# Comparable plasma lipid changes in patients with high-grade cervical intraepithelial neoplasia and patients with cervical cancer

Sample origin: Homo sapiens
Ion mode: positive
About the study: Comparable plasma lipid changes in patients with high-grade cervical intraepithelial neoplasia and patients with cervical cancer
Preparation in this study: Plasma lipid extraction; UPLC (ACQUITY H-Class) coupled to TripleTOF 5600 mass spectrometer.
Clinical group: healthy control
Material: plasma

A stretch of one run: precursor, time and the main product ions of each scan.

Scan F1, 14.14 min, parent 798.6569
787.634,41; 787.650,59; 787.658,68; 787.670,73; 787.682,68;
788.665,22; 798.648,100; 798.660,91

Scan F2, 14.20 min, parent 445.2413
59.062,28; 59.067,28; 220.971,18; 428.363,18; 429.076,28;
429.085,54; 445.244,100

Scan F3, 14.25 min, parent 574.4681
59.062,17; 279.157,9; 539.519,6; 574.460,100; 574.471,95

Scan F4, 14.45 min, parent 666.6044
339.288,30; 367.316,18; 631.546,18; 631.553,42; 631.571,36;
666.607,100

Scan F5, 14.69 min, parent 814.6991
652.633,8; 796.661,12; 796.677,29; 796.701,24; 796.716,17;
796.724,15; 814.695,100; 814.703,92

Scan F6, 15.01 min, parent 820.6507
743.629,6; 820.650,100

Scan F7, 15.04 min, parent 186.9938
59.061,11; 88.025,22; 104.988,34; 127.955,22; 145.103,22;
150.994,22; 169.964,100; 186.992,89

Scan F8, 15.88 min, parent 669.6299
369.342,28; 369.353,39; 370.339,17; 370.350,55; 370.356,50;
370.361,78; 669.628,55; 669.638,100

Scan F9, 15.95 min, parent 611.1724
356.064,11; 533.907,11; 611.166,82; 611.173,100

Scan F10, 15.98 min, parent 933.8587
449.003,3; 839.939,7; 933.856,100; 933.869,49

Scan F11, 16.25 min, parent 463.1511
405.218,30; 430.088,50; 446.107,50; 446.119,100; 446.125,100;
446.134,60; 446.139,50; 463.154,90

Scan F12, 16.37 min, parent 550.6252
59.062,5; 492.328,10; 550.620,100; 550.626,26; 550.633,58

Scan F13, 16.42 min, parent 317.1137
80.952,5; 256.962,11; 300.298,11; 317.110,100; 317.115,83

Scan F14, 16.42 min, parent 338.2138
59.060,44; 60.062,9; 338.212,100

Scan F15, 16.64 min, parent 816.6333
650.124,7; 816.625,100; 816.633,81; 816.641,81

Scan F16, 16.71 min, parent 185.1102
84.087,46; 142.962,28; 142.974,28; 167.964,18; 185.112,100

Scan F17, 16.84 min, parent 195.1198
89.066,10; 107.067,10; 133.083,10; 135.120,10; 195.120,100

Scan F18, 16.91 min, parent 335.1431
201.084,10; 217.080,10; 277.079,10; 317.130,10; 318.143,10;
335.140,53; 335.148,100

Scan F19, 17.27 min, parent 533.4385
330.220,25; 516.394,30; 516.404,75; 516.413,90; 516.433,35;
516.439,40; 533.437,100

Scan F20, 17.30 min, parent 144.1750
56.901,7; 60.044,43; 60.051,22; 102.085,14; 102.091,50;
144.172,93; 144.175,100

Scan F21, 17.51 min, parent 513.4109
504.872,10; 513.406,100; 513.413,47

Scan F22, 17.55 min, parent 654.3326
637.283,34; 637.290,66; 637.305,93; 637.319,53; 637.326,31;
654.324,100; 654.331,97; 654.342,73

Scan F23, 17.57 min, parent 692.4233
301.131,22; 413.263,34; 413.269,39; 414.266,34; 414.278,28;
692.421,100; 692.432,50

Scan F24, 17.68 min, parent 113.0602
55.024,8; 56.063,8; 57.033,8; 59.065,15; 67.056,8;
69.031,15; 69.038,15; 69.046,8; 71.028,8; 71.051,8;
71.072,8; 77.040,8; 85.062,8; 113.060,100

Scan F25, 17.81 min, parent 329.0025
98.984,13; 98.988,13; 174.987,33; 174.990,25; 176.988,33;
251.001,13; 252.988,13; 252.997,25; 328.999,62; 329.007,100

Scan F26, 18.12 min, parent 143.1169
59.068,10; 84.080,14; 84.085,17; 101.010,7; 101.108,20;
102.085,7; 102.091,14; 143.117,100; 143.121,66

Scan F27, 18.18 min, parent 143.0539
82.995,39; 84.076,39; 84.084,61; 101.010,39; 101.105,80;
101.108,80; 143.055,100

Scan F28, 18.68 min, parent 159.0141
54.985,4; 54.992,8; 98.973,40; 98.977,100; 98.980,40;
99.979,8; 114.066,8; 159.015,8

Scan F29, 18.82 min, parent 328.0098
174.991,38; 175.996,58; 252.003,58; 311.247,58; 328.006,100

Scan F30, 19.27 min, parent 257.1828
55.058,32; 196.917,64; 201.164,64; 240.153,64; 257.186,100

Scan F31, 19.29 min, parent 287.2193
113.058,60; 113.061,100; 128.956,60; 199.175,40; 224.963,20;
227.168,20

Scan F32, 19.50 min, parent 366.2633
57.075,5; 88.107,25; 88.110,60; 88.112,100; 88.118,65;
279.091,10; 349.218,5; 349.260,5; 366.258,71; 366.264,80
